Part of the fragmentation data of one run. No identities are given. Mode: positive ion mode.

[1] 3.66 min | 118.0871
{"mz": [116.9673, 118.0877],
 "intensity": [15, 100]}

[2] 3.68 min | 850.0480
{"mz": [115.0510, 190.9218, 231.9523, 236.9565, 237.9735, 247.9288, 248.0321, 248.9064, 248.9346, 296.9536, 330.1329, 331.1956, 374.9420, 422.9124, 444.2202, 451.9462, 461.1465, 469.0478, 503.1641, 552.8266, 563.9674, 564.9941, 569.0035, 607.2142, 629.0692, 648.4777, 675.9596, 676.9970, 695.9872, 724.3710, 754.1133, 756.8837, 800.5491, 807.9980, 808.0813, 809.0309],
 "intensity": [17, 20, 20, 27, 27, 16, 15, 23, 31, 28, 16, 21, 20, 22, 20, 19, 15, 15, 20, 15, 27, 23, 22, 24, 15, 22, 22, 20, 20, 20, 23, 18, 17, 100, 20, 18]}

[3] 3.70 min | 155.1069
{"mz": [85.0287, 93.0707, 95.0847, 96.0457, 99.0397, 109.0998, 110.0257, 111.0331, 111.0792, 119.0859, 137.0957, 139.0001, 155.1045],
 "intensity": [69, 45, 50, 35, 47, 100, 43, 11, 43, 36, 20, 43, 88]}

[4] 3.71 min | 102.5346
{"mz": [79.0145, 80.0196, 84.9590, 88.0236, 97.0307, 97.0967],
 "intensity": [58, 47, 37, 100, 46, 16]}

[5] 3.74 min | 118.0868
{"mz": [118.0859, 118.2716],
 "intensity": [100, 2]}

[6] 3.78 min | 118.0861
{"mz": [113.0701, 118.0857],
 "intensity": [16, 100]}

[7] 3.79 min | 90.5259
{"mz": [79.0197, 88.0233, 88.5417],
 "intensity": [100, 67, 29]}

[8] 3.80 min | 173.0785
{"mz": [96.0691, 118.0728, 150.9757, 153.0739, 155.1419, 173.0793],
 "intensity": [46, 28, 38, 37, 35, 100]}

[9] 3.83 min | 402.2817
{"mz": [99.0833, 99.9500, 125.0331, 129.0482, 139.0377, 146.0507, 183.1062, 187.9721, 203.0687, 203.2302, 207.1657, 224.1144, 225.1095, 226.2414, 257.2455, 261.1180, 321.1858, 329.1834, 331.2064, 349.0375, 349.2065, 355.3611, 361.8776, 372.9583, 400.2750],
 "intensity": [41, 6, 41, 69, 61, 63, 43, 47, 68, 46, 37, 69, 57, 14, 6, 33, 59, 28, 44, 26, 38, 40, 33, 31, 100]}

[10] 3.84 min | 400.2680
{"mz": [99.0787, 107.0476, 109.0998, 123.0780, 129.8330, 137.0174, 144.0945, 157.0942, 172.1180, 193.0868, 197.0460, 197.1547, 271.1515, 304.9577, 328.1346, 331.0291, 331.1846, 332.9488, 339.1915, 352.0970, 357.0606, 359.0918, 363.0318, 370.0347, 372.2560, 378.8707, 381.2386, 398.1793, 398.2110, 400.2712],
 "intensity": [17, 16, 19, 12, 17, 14, 21, 36, 18, 22, 13, 19, 15, 12, 17, 18, 14, 13, 16, 21, 12, 17, 10, 15, 10, 17, 12, 12, 16, 100]}

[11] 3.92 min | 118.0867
{"mz": [97.5086, 118.0848],
 "intensity": [17, 100]}

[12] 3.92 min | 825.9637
{"mz": [177.0059, 235.0965, 236.9534, 247.8975, 263.9106, 311.1159, 314.0965, 362.8540, 375.9243, 399.1401, 406.8381, 417.1272, 420.7404, 449.9069, 480.9274, 515.3301, 519.1596, 548.7816, 563.8937, 579.2206, 581.9221, 590.8567, 597.1698, 608.2238, 676.0456, 690.9982, 692.9749, 693.9695, 736.2166, 736.3407, 736.9828, 761.0405, 790.0096, 822.0200, 824.4213, 825.9671],
 "intensity": [21, 25, 33, 19, 32, 25, 31, 16, 20, 23, 17, 36, 21, 25, 30, 26, 16, 18, 34, 29, 17, 27, 19, 35, 22, 23, 23, 25, 20, 39, 17, 20, 24, 25, 18, 100]}

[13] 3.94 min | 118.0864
{"mz": [96.7484, 118.0874],
 "intensity": [17, 100]}

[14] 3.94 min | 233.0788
{"mz": [179.2079, 210.8502, 217.0465, 217.0992],
 "intensity": [19, 81, 100, 72]}

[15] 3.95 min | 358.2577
{"mz": [95.0852, 104.1064, 104.1206, 119.0817, 145.1034, 151.1572, 159.0990, 162.0210, 163.0220, 163.0747, 179.1482, 184.0787, 188.0758, 193.0511, 195.1671, 202.1492, 204.9429, 215.0537, 215.1674, 220.9415, 264.1368, 269.1782, 298.7892, 301.1822, 307.1838, 311.1055, 318.0833, 320.9794, 330.1943, 331.2244, 339.1222, 341.1644, 341.2415, 343.1501, 356.2462, 358.2569],
 "intensity": [10, 10, 15, 17, 11, 20, 12, 11, 14, 29, 14, 13, 25, 13, 10, 9, 9, 13, 12, 13, 14, 14, 12, 20, 10, 8, 10, 14, 13, 13, 10, 15, 13, 12, 8, 100]}

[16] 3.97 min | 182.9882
{"mz": [90.9485, 96.0906, 97.9705, 115.9847, 131.9734, 140.0593, 159.9715, 177.9806],
 "intensity": [38, 48, 100, 27, 26, 45, 94, 29]}

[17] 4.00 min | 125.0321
{"mz": [90.0238, 111.9989, 125.0332],
 "intensity": [31, 100, 18]}

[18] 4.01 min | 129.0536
{"mz": [99.0142, 111.9632, 129.0518],
 "intensity": [100, 49, 74]}

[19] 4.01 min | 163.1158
{"mz": [84.9610, 99.0438, 105.0334, 125.9921, 134.1013, 140.0664, 144.0040, 163.1157],
 "intensity": [69, 76, 100, 96, 69, 98, 49, 73]}

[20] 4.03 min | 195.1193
{"mz": [97.0675, 105.0314, 136.0768, 158.9687, 161.0559, 179.0963, 195.1214],
 "intensity": [36, 46, 28, 28, 30, 45, 100]}

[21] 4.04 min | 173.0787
{"mz": [95.0839, 99.0458, 102.0900, 154.0940],
 "intensity": [47, 49, 69, 100]}

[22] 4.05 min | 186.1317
{"mz": [89.0400, 93.0689, 105.0436, 116.9502, 123.0737, 125.0266, 143.9944, 149.0985, 162.0033, 163.1100, 164.1179, 180.0179, 181.1255, 182.1232, 186.1316],
 "intensity": [39, 52, 43, 46, 40, 34, 36, 41, 50, 88, 27, 36, 100, 35, 72]}

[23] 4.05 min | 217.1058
{"mz": [175.0832, 208.1169, 217.1059],
 "intensity": [24, 9, 100]}

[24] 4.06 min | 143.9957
{"mz": [90.5244, 99.5308, 128.9784],
 "intensity": [25, 100, 3]}

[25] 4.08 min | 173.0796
{"mz": [114.1020, 131.0251, 131.1161, 148.9772, 149.8179, 149.8884, 149.9396, 150.8440, 167.9551, 169.9551, 173.0777],
 "intensity": [31, 17, 32, 36, 25, 27, 44, 13, 30, 40, 100]}

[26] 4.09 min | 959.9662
{"mz": [294.1411, 343.1538, 390.1520, 399.9469, 437.1261, 438.9735, 451.1395, 498.2533, 544.8212, 564.1819, 591.8818, 600.9360, 607.0724, 634.8966, 663.9998, 674.0831, 685.6941, 714.2837, 766.1936, 784.3152, 789.2111, 796.6393, 810.0494, 811.2889, 820.3227, 821.7012, 836.8774, 855.9106, 858.1104, 900.7301, 917.2482, 926.0232, 935.2473, 937.4859, 957.9727, 959.9741],
 "intensity": [48, 39, 31, 40, 48, 35, 35, 34, 60, 47, 28, 38, 47, 29, 27, 55, 42, 26, 55, 29, 49, 37, 29, 55, 31, 34, 34, 35, 29, 42, 31, 29, 33, 27, 53, 100]}

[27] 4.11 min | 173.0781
{"mz": [114.0893, 135.9214, 139.0777, 156.1068, 167.9447, 173.0778],
 "intensity": [26, 15, 44, 35, 34, 100]}

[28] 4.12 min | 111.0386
{"mz": [87.0015, 88.0226, 99.0102],
 "intensity": [100, 86, 42]}

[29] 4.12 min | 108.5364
{"mz": [90.9504, 98.5124],
 "intensity": [46, 100]}

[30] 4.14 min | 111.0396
{"mz": [79.0146, 87.0016, 98.9173, 99.0138, 100.0280, 111.0416],
 "intensity": [70, 83, 38, 70, 100, 53]}

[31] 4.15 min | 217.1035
{"mz": [132.9573, 177.9064, 182.1098, 183.0849, 195.0450, 201.1528, 217.1062],
 "intensity": [33, 33, 45, 31, 35, 41, 100]}

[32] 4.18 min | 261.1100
{"mz": [146.0388, 164.2019, 202.0531, 215.0596, 219.0103, 223.0089, 225.1544, 237.0667, 243.1442, 261.1068],
 "intensity": [24, 3, 24, 21, 18, 27, 24, 17, 21, 100]}

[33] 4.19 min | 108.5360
{"mz": [87.0070, 98.5132],
 "intensity": [50, 100]}

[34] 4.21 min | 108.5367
{"mz": [94.9753, 98.0255, 99.0101],
 "intensity": [11, 98, 100]}

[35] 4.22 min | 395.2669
{"mz": [118.0851, 175.1540, 229.9674, 233.0374, 261.1052, 282.2420, 300.1721, 313.7160, 334.8890, 335.0670, 353.0116, 365.1904, 371.0182, 393.1614, 393.2285, 393.3112],
 "intensity": [100, 34, 30, 21, 27, 23, 4, 13, 20, 26, 34, 28, 16, 22, 21, 37]}

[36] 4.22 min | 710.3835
{"mz": [121.1011, 127.0709, 177.0852, 194.1241, 233.1362, 246.1446, 261.7577, 278.1292, 278.1906, 278.8292, 279.1948, 279.7793, 280.2318, 291.1109, 292.1939, 315.1896, 336.8087, 353.1087, 362.9183, 391.0869, 416.8307, 433.2566, 471.1985, 486.1292, 496.8296, 501.1459, 564.9136, 566.5165, 577.0886, 583.1119, 587.1656, 617.2830, 675.3530, 691.0345, 691.3481, 695.2426],
 "intensity": [33, 30, 30, 28, 26, 5, 28, 35, 100, 9, 54, 6, 31, 12, 28, 20, 27, 12, 21, 16, 24, 21, 24, 16, 20, 28, 25, 28, 9, 36, 33, 15, 19, 15, 18, 18]}

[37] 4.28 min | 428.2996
{"mz": [76.0443, 85.0324, 113.0617, 137.0408, 153.0444, 163.0271, 176.1157, 215.1236, 221.0212, 222.1694, 223.1275, 227.0765, 229.0760, 235.0752, 242.2305, 243.1937, 256.8854, 263.8977, 264.9871, 268.0703, 304.8259, 304.9509, 315.2531, 318.2711, 366.2587, 372.8048, 373.2310, 393.2206, 395.2732, 396.2777, 406.1848, 411.2849, 412.1522, 419.2736, 426.2509, 428.2969],
 "intensity": [30, 29, 27, 31, 14, 26, 21, 22, 38, 13, 32, 36, 27, 28, 26, 33, 11, 23, 26, 18, 30, 30, 32, 14, 8, 7, 22, 23, 25, 20, 16, 20, 28, 7, 22, 100]}

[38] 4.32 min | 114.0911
{"mz": [77.0112, 77.9421, 114.0932],
 "intensity": [17, 17, 100]}

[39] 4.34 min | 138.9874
{"mz": [84.9555, 102.9696, 120.9787, 132.9893, 138.9879],
 "intensity": [20, 59, 55, 91, 100]}

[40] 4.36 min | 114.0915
{"mz": [102.5081, 114.0922],
 "intensity": [17, 100]}

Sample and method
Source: Homo sapiens
Acquired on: maXis
Sample: time: week 0.5; treatment: personal products before study; material: skin swab, Armpit; clinical group: healthy; method: C18 positive ESI, maXis Q-TOF
Dataset: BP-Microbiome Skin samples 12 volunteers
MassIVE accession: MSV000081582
